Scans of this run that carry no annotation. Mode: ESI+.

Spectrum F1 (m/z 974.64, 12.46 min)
# big peaks (20-100%)
838.84 / 702.87 / 566.90 / 430.92 / 362.93 / 294.94 / 226.95 / 158.96
# mid-size peaks (5-20%)
522.59 / 466.53

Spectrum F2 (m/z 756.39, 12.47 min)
# big peaks (20-100%)
713.39 / 712.39 / 711.38
# mid-size peaks (5-20%)
753.42 / 714.39 / 226.95
# small peaks (0-5%)
756.53 / 752.41 / 710.39 / 695.36

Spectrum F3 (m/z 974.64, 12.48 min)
# big peaks (20-100%)
838.84 / 702.87 / 362.93 / 226.95
# mid-size peaks (5-20%)
566.89 / 498.90 / 431.93 / 430.92 / 294.94 / 227.96

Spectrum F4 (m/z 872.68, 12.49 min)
# big peaks (20-100%)
566.89 / 498.91 / 430.91 / 362.93 / 226.95 / 158.97
# mid-size peaks (5-20%)
872.58 / 832.28 / 702.87 / 634.88

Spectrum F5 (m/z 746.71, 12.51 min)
# big peaks (20-100%)
710.26 / 709.25
# mid-size peaks (5-20%)
711.25
# small peaks (0-5%)
746.71 / 695.22 / 694.23 / 693.22 / 653.20 / 631.32 / 226.91

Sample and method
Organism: Cyanobacteria
Mass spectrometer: maXis
Preparation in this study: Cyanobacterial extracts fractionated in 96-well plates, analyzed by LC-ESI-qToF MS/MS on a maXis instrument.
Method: LC-ESI-qToF MS/MS, maXis
Title: Cyanobacteria
